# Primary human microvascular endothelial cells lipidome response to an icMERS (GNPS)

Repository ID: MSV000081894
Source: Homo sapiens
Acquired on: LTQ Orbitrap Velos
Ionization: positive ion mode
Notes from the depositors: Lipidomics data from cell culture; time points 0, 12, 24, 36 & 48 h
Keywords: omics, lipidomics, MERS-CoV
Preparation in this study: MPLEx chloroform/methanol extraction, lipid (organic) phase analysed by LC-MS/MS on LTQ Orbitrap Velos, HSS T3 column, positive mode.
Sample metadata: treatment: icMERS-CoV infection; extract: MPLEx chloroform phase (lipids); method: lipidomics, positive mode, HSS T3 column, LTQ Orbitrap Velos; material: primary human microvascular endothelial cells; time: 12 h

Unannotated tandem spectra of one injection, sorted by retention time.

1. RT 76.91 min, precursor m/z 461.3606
peaks <- data.frame(productMz = c(99.0912, 141.1080, 149.0855, 155.1086, 289.1161, 303.0834, 307.1489, 321.2175, 443.4306),
  height = c(396, 737, 137, 626, 999, 760, 374, 330, 96))

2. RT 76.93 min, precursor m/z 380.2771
peaks <- data.frame(productMz = c(130.0429, 150.9377, 235.2436, 245.0794, 247.2134, 259.2248, 265.2608, 280.2732, 282.0704, 283.1373, 321.3449, 332.1423, 335.1306, 338.3274, 344.3980, 362.3935, 363.2713, 364.1060),
  height = c(72, 65, 123, 61, 94, 127, 107, 56, 132, 136, 113, 79, 306, 228, 175, 895, 999, 164))

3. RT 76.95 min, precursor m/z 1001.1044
peaks <- data.frame(productMz = c(225.1487, 903.2001, 906.0438, 941.4258, 965.0805, 966.1743, 982.9037, 984.0267, 1001.0957),
  height = c(33, 77, 31, 43, 44, 129, 342, 999, 899))

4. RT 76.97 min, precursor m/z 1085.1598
peaks <- data.frame(productMz = c(1011.1725, 1032.1593, 1050.1113, 1067.1151, 1068.1854),
  height = c(58, 155, 999, 115, 299))

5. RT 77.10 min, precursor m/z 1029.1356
peaks <- data.frame(productMz = c(265.1754, 286.2705, 295.3394, 370.2126, 688.0879, 701.8802, 718.9870, 778.1240, 891.9433, 938.1368, 971.2613, 974.3083, 993.1946, 994.2358, 999.0405, 1010.1199, 1011.2082, 1012.1379),
  height = c(32, 35, 36, 46, 36, 32, 33, 34, 42, 47, 65, 45, 52, 164, 76, 58, 260, 999))

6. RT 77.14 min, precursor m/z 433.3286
peaks <- data.frame(productMz = c(127.1194, 141.1334, 149.1019, 155.1985, 275.0946, 289.2451, 289.9048, 293.2345, 307.2542, 320.9792, 322.7873, 415.4319, 416.2315),
  height = c(777, 870, 260, 35, 999, 805, 32, 270, 245, 72, 61, 97, 91))

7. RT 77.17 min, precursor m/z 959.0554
peaks <- data.frame(productMz = c(646.7255, 647.7494, 941.1010, 942.0591),
  height = c(333, 178, 675, 999))

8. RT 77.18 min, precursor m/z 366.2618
peaks <- data.frame(productMz = c(159.1578, 161.1783, 189.2140, 197.1258, 223.2639, 279.2535, 298.2376, 306.3793, 307.3083, 308.9886, 321.3153, 322.3734, 324.2547, 339.9925, 348.2845),
  height = c(53, 57, 33, 35, 38, 43, 110, 88, 31, 999, 30, 64, 75, 374, 235))

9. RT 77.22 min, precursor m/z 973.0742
peaks <- data.frame(productMz = c(356.4392, 594.9638, 608.7596, 634.6933, 665.9183, 786.8968, 899.6269, 914.1777, 915.0238, 917.2499, 928.9825, 930.2529, 937.4267, 938.1659, 939.2025, 952.5363, 955.0608, 956.0915),
  height = c(84, 53, 66, 70, 64, 70, 65, 80, 65, 98, 69, 56, 69, 158, 177, 60, 703, 999))

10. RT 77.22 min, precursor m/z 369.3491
peaks <- data.frame(productMz = c(95.0850, 107.0851, 109.1007, 121.1006, 123.1163, 133.1007, 135.1164, 147.1164, 149.1320, 161.1320, 175.1476, 189.1630, 203.1788, 215.1790, 243.2098, 259.2411, 324.3251, 369.3514),
  height = c(238, 115, 288, 128, 155, 138, 353, 546, 184, 446, 230, 138, 134, 195, 158, 176, 138, 999))

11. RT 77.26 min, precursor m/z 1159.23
peaks <- data.frame(productMz = c(424.1019, 645.8668, 649.8876, 730.2789, 821.9380, 880.1503, 894.9542, 906.7256, 948.1342, 1005.8598, 1007.2960, 1052.2280, 1094.5592, 1103.9366, 1106.4285, 1124.4247, 1131.2920, 1141.4491),
  height = c(228, 141, 161, 138, 141, 222, 149, 160, 210, 143, 190, 245, 348, 160, 468, 574, 144, 999))

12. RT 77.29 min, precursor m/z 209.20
peaks <- data.frame(productMz = c(149.0483, 167.0419, 190.9659),
  height = c(999, 613, 926))

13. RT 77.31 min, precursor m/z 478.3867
peaks <- data.frame(productMz = c(125.1268, 168.0847, 179.1840, 180.9866, 184.1673, 220.1379, 324.7044, 352.3576, 393.3789, 418.1824, 419.9980, 421.5129, 433.6593, 436.3514, 446.2188, 450.2877, 460.3938, 461.4161),
  height = c(47, 87, 61, 68, 55, 54, 95, 180, 56, 123, 286, 146, 57, 54, 102, 57, 999, 571))

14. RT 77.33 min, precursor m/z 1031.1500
peaks <- data.frame(productMz = c(606.8067, 683.7719, 902.2083, 968.2654, 995.1080, 1012.9533, 1014.2686),
  height = c(38, 47, 47, 79, 48, 200, 999))

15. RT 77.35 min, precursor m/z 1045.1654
peaks <- data.frame(productMz = c(230.9846, 328.8460, 368.3676, 386.3731, 687.8293, 688.8478, 690.7542, 773.5128, 889.0870, 916.1909, 930.8275, 947.2775, 989.2983, 992.2484, 1010.1237, 1015.5585, 1027.0583, 1028.2675),
  height = c(67, 77, 67, 101, 67, 118, 89, 71, 120, 68, 80, 77, 122, 109, 300, 161, 743, 999))

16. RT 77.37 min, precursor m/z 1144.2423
peaks <- data.frame(productMz = c(345.2447, 496.5864, 892.7267, 893.6894, 911.8660, 924.9012, 950.3527, 1017.0164, 1053.5706, 1090.0588, 1092.0652, 1096.1292, 1101.5773, 1106.3713, 1109.3903, 1127.2875, 1128.1667, 1129.5680),
  height = c(63, 111, 110, 58, 55, 48, 68, 57, 58, 192, 133, 87, 67, 48, 98, 999, 183, 56))

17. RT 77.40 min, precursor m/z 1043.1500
peaks <- data.frame(productMz = c(544.4097, 551.7300, 662.9978, 687.7987, 715.7969, 787.8304, 917.2242, 945.3697, 955.7087, 959.1855, 973.3589, 983.4951, 990.2873, 997.1565, 1007.2054, 1008.2953, 1025.2433, 1026.2380),
  height = c(64, 63, 55, 173, 48, 56, 45, 128, 80, 54, 50, 52, 48, 49, 204, 424, 683, 999))

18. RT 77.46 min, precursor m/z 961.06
peaks <- data.frame(productMz = c(577.6014, 605.6197, 620.7640, 633.7608, 647.8795, 648.8153, 661.7363, 687.6637, 689.8300, 703.4952, 704.8010, 925.1722, 925.9103, 926.6868, 942.1912, 943.3068, 944.0399, 945.1060),
  height = c(58, 55, 34, 53, 63, 33, 62, 42, 31, 50, 163, 33, 143, 32, 154, 484, 999, 105))

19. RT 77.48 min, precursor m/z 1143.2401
peaks <- data.frame(productMz = c(369.4577, 401.4121, 469.5039, 623.5007, 856.1766, 891.6212, 969.2066, 1014.3621, 1067.1124, 1070.2993, 1083.1970, 1088.1345, 1089.2010, 1096.1860, 1107.6039, 1108.3099, 1125.4340, 1126.2195),
  height = c(77, 65, 70, 71, 68, 174, 69, 106, 80, 66, 83, 77, 74, 71, 69, 148, 999, 550))

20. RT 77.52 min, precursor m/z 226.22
peaks <- data.frame(productMz = c(58.0121, 97.8626, 113.1360, 136.1639, 166.1507, 167.1615, 168.1915, 170.2195, 180.1995, 181.1661, 185.1278, 185.9724, 192.1525, 197.1989, 198.2443, 208.1840, 209.2234),
  height = c(164, 34, 37, 51, 455, 201, 321, 53, 578, 90, 81, 56, 90, 56, 54, 999, 484))

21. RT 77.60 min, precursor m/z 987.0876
peaks <- data.frame(productMz = c(356.3744, 631.6123, 687.8915, 941.1677, 952.1354, 968.5358, 969.4053, 970.0856, 970.7679),
  height = c(33, 74, 53, 39, 34, 147, 261, 999, 54))

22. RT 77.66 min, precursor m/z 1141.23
peaks <- data.frame(productMz = c(283.2790, 465.7449, 535.7422, 619.7906, 1081.2145, 1088.3542, 1099.2137, 1105.8230, 1106.4390, 1107.3479, 1122.5356, 1123.2750, 1124.3136),
  height = c(49, 32, 44, 33, 31, 37, 37, 112, 362, 39, 39, 221, 999))

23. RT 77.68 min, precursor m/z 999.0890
peaks <- data.frame(productMz = c(92.8801, 109.1009, 171.9181, 182.7785, 198.9019, 296.1060, 302.9828, 304.9903, 365.0009, 378.2451, 586.7268, 689.6992, 752.7349, 912.6072, 963.0582, 999.0880),
  height = c(37, 47, 42, 39, 37, 38, 35, 43, 40, 35, 41, 39, 50, 37, 42, 999))

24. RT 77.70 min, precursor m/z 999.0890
peaks <- data.frame(productMz = c(547.6924, 585.6214, 674.9694, 686.8959, 716.6841, 729.7601, 795.9511, 867.6949, 901.1962, 940.0330, 942.0903, 955.3069, 963.2088, 964.1379, 981.1385, 982.1729),
  height = c(42, 34, 37, 43, 31, 34, 61, 33, 45, 41, 67, 46, 70, 216, 602, 999))

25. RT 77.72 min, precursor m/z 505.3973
peaks <- data.frame(productMz = c(139.1830, 150.1603, 209.0951, 253.1930, 277.2743, 282.9041, 375.3567, 379.4221, 387.1968, 393.3532, 404.0960, 421.6827, 443.4892, 447.2780, 448.4325, 469.4209, 487.6858, 488.5118),
  height = c(80, 83, 119, 116, 75, 86, 94, 105, 76, 112, 83, 105, 78, 151, 80, 201, 999, 253))

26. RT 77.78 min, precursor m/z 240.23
peaks <- data.frame(productMz = c(100.1275, 123.1024, 139.9882, 141.1774, 142.1530, 152.1796, 164.1320, 166.1923, 169.1317, 178.2307, 180.1896, 181.1496, 182.0346, 194.2200, 207.1936, 208.1960, 222.1193, 223.2370),
  height = c(999, 85, 68, 215, 92, 122, 151, 222, 336, 64, 775, 706, 901, 631, 227, 145, 767, 477))

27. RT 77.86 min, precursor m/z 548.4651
peaks <- data.frame(productMz = c(113.9082, 264.2672, 335.3138, 379.9804, 490.3336),
  height = c(202, 261, 227, 190, 999))

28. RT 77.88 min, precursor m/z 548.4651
peaks <- data.frame(productMz = c(123.1584, 153.0270, 191.0807, 237.2203, 348.6944, 385.7472, 457.1983, 460.2344, 461.3423, 471.2981, 474.4989, 475.5410, 490.3769, 520.4352, 529.4720, 530.6079, 531.5138, 545.5803),
  height = c(60, 77, 81, 48, 132, 52, 59, 55, 60, 48, 85, 82, 929, 123, 71, 999, 599, 56))

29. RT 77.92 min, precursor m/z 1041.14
peaks <- data.frame(productMz = c(413.3399, 743.7176, 872.9805, 915.1555, 924.6738, 943.1642, 968.2419, 980.9747, 983.2316, 984.1741, 985.0767, 996.0855, 999.1256, 1005.3704, 1006.2725, 1023.1905, 1024.2659),
  height = c(30, 34, 31, 33, 34, 171, 37, 59, 57, 54, 40, 38, 47, 40, 194, 457, 999))

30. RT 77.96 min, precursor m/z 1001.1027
peaks <- data.frame(productMz = c(311.3731, 340.3713, 365.2755, 395.4670, 398.3661, 628.9977, 646.8823, 673.8776, 731.6615, 744.8180, 773.0355, 872.9299, 941.0400, 942.1205, 965.1553, 971.2318, 983.1988, 984.1461),
  height = c(47, 50, 33, 37, 36, 43, 32, 32, 33, 37, 37, 51, 40, 32, 45, 34, 524, 999))

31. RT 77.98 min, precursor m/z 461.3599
peaks <- data.frame(productMz = c(99.0943, 141.1011, 149.0451, 155.1251, 287.9182, 289.1315, 303.0768, 307.1798, 321.2556, 443.4146),
  height = c(437, 799, 118, 646, 67, 999, 891, 351, 323, 51))

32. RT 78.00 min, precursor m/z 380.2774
peaks <- data.frame(productMz = c(224.2856, 228.0508, 258.2476, 288.3511, 290.9402, 294.3674, 309.3641, 317.3686, 318.1980, 321.2259, 322.3294, 334.3088, 335.3092, 338.2320, 344.3175, 348.2798, 362.3416, 363.2568),
  height = c(77, 147, 79, 103, 244, 80, 131, 101, 72, 154, 106, 198, 105, 136, 92, 81, 858, 999))

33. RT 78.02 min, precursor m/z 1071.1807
peaks <- data.frame(productMz = c(211.1865, 356.3724, 407.3246, 715.7406, 744.2428, 800.2516, 950.5112, 1012.2319, 1036.3119, 1041.2933, 1053.3541, 1054.2917),
  height = c(32, 60, 30, 43, 44, 30, 44, 47, 130, 52, 546, 999))

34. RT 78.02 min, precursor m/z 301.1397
peaks <- data.frame(productMz = c(117.1395, 240.2316, 258.8017, 276.8170, 277.8258, 282.3145, 283.3179, 301.1398),
  height = c(86, 524, 94, 219, 171, 999, 363, 947))

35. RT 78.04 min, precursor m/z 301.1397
peaks <- data.frame(productMz = c(165.1355, 171.1806, 201.2527, 217.2427, 225.0796, 226.2750, 240.2913, 241.1970, 242.2674, 265.2482, 283.3151, 284.2797),
  height = c(175, 55, 59, 69, 134, 103, 643, 237, 156, 260, 999, 190))

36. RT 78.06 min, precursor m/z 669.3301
peaks <- data.frame(productMz = c(295.3056, 311.2933, 339.9390, 340.8402, 552.0613, 552.7433, 650.7376, 652.1294),
  height = c(478, 47, 206, 32, 41, 96, 74, 999))

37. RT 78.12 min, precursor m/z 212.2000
peaks <- data.frame(productMz = c(69.0985, 86.1139, 116.0899, 123.1360, 141.1718, 155.1858, 169.0548, 170.1658, 171.0706, 177.1377, 178.1578, 179.1973, 180.1831),
  height = c(40, 639, 39, 258, 999, 279, 114, 74, 39, 125, 151, 196, 98))

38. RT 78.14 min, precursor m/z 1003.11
peaks <- data.frame(productMz = c(338.3777, 371.2590, 397.2983, 606.2809, 648.7314, 663.9111, 705.7478, 708.0457, 798.7397, 831.8699, 833.6122, 878.0753, 884.9888, 943.7341, 960.0940, 968.3246, 985.2151, 986.2611),
  height = c(105, 63, 75, 61, 155, 81, 82, 102, 65, 79, 66, 72, 67, 96, 70, 88, 956, 999))

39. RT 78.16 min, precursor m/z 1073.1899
peaks <- data.frame(productMz = c(356.6985, 575.8295, 624.9060, 637.3427, 788.1649, 814.0779, 879.9607, 924.0903, 964.1902, 1010.2831, 1027.5404, 1043.4408, 1054.2839, 1055.4490, 1056.2977),
  height = c(84, 38, 39, 34, 33, 37, 42, 54, 33, 156, 48, 43, 91, 702, 999))

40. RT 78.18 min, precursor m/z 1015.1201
peaks <- data.frame(productMz = c(259.3115, 603.6584, 659.7272, 715.9098, 781.5320, 857.9302, 871.0834, 901.3937, 941.0115, 942.1246, 943.2602, 955.2172, 957.1581, 977.4619, 980.2415, 981.2504, 997.2759, 998.2846),
  height = c(158, 106, 154, 157, 122, 86, 102, 88, 212, 108, 82, 97, 87, 121, 191, 115, 509, 999))

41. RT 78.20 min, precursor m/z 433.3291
peaks <- data.frame(productMz = c(85.0973, 99.1305, 127.1090, 141.1200, 149.0502, 275.0987, 289.2164, 293.1910, 307.2455, 320.9594, 323.0464, 415.2522, 416.2993),
  height = c(473, 176, 709, 748, 246, 999, 983, 423, 230, 83, 42, 150, 75))

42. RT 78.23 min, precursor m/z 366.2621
peaks <- data.frame(productMz = c(111.1121, 121.1536, 139.0879, 141.0353, 163.1643, 178.9141, 200.1365, 279.2394, 293.8667, 307.2559, 309.0674, 322.3450, 323.3359, 324.2809, 340.1323, 348.2548, 349.2404),
  height = c(35, 42, 33, 60, 46, 82, 33, 33, 83, 34, 999, 66, 31, 94, 205, 135, 360))

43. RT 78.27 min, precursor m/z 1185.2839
peaks <- data.frame(productMz = c(493.4280, 764.6501, 855.9715, 864.1093, 864.8173, 907.9305, 961.9128, 964.3522, 1069.3826, 1121.0464, 1125.1984, 1129.2045, 1132.3751, 1141.5496, 1150.3698, 1157.6567, 1167.4180, 1168.3413),
  height = c(119, 95, 89, 167, 77, 78, 76, 103, 75, 94, 111, 103, 138, 137, 259, 108, 999, 955))

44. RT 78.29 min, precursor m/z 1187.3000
peaks <- data.frame(productMz = c(579.0203, 680.1048, 752.8587, 840.5795, 948.2021, 991.1805, 1027.2898, 1029.4448, 1090.4545, 1111.3489, 1131.0371, 1132.1912, 1134.3268, 1140.3141, 1152.3593, 1169.3619, 1170.4088, 1185.2203),
  height = c(87, 118, 81, 106, 132, 77, 77, 88, 108, 104, 129, 293, 112, 84, 130, 999, 392, 289))

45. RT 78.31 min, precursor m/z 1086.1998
peaks <- data.frame(productMz = c(326.3828, 354.2941, 469.7776, 606.8508, 676.9861, 741.7398, 859.0486, 930.1984, 958.9467, 1013.3093, 1024.2360, 1031.0840, 1051.3966, 1052.3650, 1054.9900, 1060.2068, 1069.2623, 1070.1725),
  height = c(91, 69, 83, 73, 157, 69, 79, 84, 127, 111, 175, 97, 89, 293, 69, 82, 346, 999))

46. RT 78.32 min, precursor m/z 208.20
peaks <- data.frame(productMz = c(100.1114, 166.1590, 182.1900, 206.1895),
  height = c(999, 307, 509, 214))

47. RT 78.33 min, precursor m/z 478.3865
peaks <- data.frame(productMz = c(93.0563, 102.1273, 103.1304, 124.1224, 125.9516, 132.9115, 161.9628, 167.9929, 245.8862, 263.8988, 268.2729, 268.2839, 304.9021, 322.9137, 349.8423, 360.8374, 413.1621, 419.8512),
  height = c(43, 256, 62, 43, 43, 47, 44, 325, 39, 110, 42, 42, 293, 258, 41, 374, 40, 999))

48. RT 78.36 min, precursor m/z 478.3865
peaks <- data.frame(productMz = c(168.0196, 257.1602, 260.3273, 311.1707, 337.3475, 346.4258, 366.3466, 392.2454, 402.4176, 404.1865, 419.2091, 420.1707, 421.0009, 422.0812, 435.2328, 460.3554, 461.3287, 472.1718),
  height = c(154, 97, 96, 83, 82, 126, 121, 77, 109, 75, 179, 211, 69, 77, 77, 999, 947, 83))

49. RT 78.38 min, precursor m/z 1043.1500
peaks <- data.frame(productMz = c(338.1321, 342.4023, 354.4274, 356.6720, 553.1967, 625.8212, 647.7567, 702.0891, 828.9296, 833.6327, 857.8392, 952.1667, 997.3262, 999.3132, 1008.2958, 1009.2740, 1025.3794, 1026.3036),
  height = c(43, 42, 44, 50, 52, 40, 39, 33, 70, 33, 43, 38, 63, 42, 130, 53, 589, 999))

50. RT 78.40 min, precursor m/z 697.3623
peaks <- data.frame(productMz = c(311.3363, 323.3764, 339.2832, 340.0742, 371.9577, 552.6417, 566.6145, 567.3976, 580.6676, 595.5482, 599.7579, 636.7933, 637.7661, 639.5247, 640.8503, 678.7925, 679.7559, 680.4783),
  height = c(127, 999, 60, 141, 43, 55, 33, 35, 272, 75, 67, 40, 34, 92, 53, 238, 319, 597))

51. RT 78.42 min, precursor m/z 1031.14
peaks <- data.frame(productMz = c(221.2201, 629.8240, 666.8079, 714.7704, 736.1096, 875.9219, 912.9927, 917.1642, 962.3047, 975.4650, 989.0373, 991.2256, 992.1549, 1011.8839, 1013.3159, 1014.3328),
  height = c(34, 34, 54, 91, 58, 53, 35, 41, 34, 53, 36, 68, 38, 45, 354, 999))

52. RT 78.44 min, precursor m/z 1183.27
peaks <- data.frame(productMz = c(339.7044, 545.6741, 549.5347, 911.2949, 998.2864, 1070.3718, 1123.1406, 1124.3115, 1127.0044, 1127.7262, 1130.3641, 1135.5098, 1147.4358, 1148.4443, 1149.2710, 1151.5580, 1165.4076, 1166.3192),
  height = c(141, 195, 144, 155, 157, 172, 293, 219, 303, 134, 129, 195, 308, 340, 133, 231, 758, 999))

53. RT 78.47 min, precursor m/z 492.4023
peaks <- data.frame(productMz = c(205.2561, 257.1135, 282.2500, 287.9063, 319.3314, 393.2303, 394.3928, 419.2324, 432.3509, 433.1775, 434.4989, 446.6884, 447.5343, 450.2435, 451.6762, 465.7019, 474.3743, 475.3649),
  height = c(143, 140, 125, 132, 151, 152, 162, 138, 130, 208, 305, 432, 601, 250, 132, 187, 824, 999))

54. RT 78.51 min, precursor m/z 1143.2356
peaks <- data.frame(productMz = c(1125.3221, 1126.3260),
  height = c(82, 999))

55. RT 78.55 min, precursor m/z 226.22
peaks <- data.frame(productMz = c(123.1361, 138.0750, 150.1433, 154.1023, 156.0699, 166.1201, 180.1487, 184.0761, 185.0284, 185.9662, 192.1021, 208.1644, 209.2522),
  height = c(81, 225, 86, 79, 62, 981, 917, 60, 246, 92, 74, 999, 590))

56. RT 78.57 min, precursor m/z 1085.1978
peaks <- data.frame(productMz = c(300.2646, 393.4464, 451.5400, 828.9603, 832.8573, 898.9084, 987.1006, 1027.6133, 1050.2949, 1051.3225, 1067.0602, 1068.0720),
  height = c(57, 32, 32, 40, 46, 39, 66, 36, 169, 72, 488, 999))

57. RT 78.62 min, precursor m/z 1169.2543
peaks <- data.frame(productMz = c(622.7452, 817.1335, 890.6463, 913.0294, 1003.8932, 1083.3033, 1085.1309, 1095.2190, 1110.3046, 1115.6539, 1116.3783, 1119.3844, 1134.2368, 1135.0383, 1140.3005, 1151.3461, 1152.4233, 1153.2861),
  height = c(79, 78, 63, 86, 106, 59, 67, 275, 156, 69, 188, 51, 998, 99, 56, 999, 560, 78))

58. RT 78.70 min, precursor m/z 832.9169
peaks <- data.frame(productMz = c(124.9994, 184.0728, 300.3252, 338.3770, 832.9199),
  height = c(61, 999, 223, 193, 62))

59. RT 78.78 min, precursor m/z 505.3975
peaks <- data.frame(productMz = c(136.0175, 175.1989, 205.1101, 221.0673, 255.3127, 287.3374, 325.3402, 389.3387, 390.2278, 393.4174, 435.7090, 445.4655, 447.2709, 469.3863, 487.5267, 488.5229, 496.9566, 497.5677),
  height = c(140, 114, 90, 77, 202, 114, 67, 66, 81, 200, 79, 161, 103, 146, 999, 374, 447, 211))

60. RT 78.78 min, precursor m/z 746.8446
peaks <- data.frame(productMz = c(184.0731, 746.8450),
  height = c(5, 999))
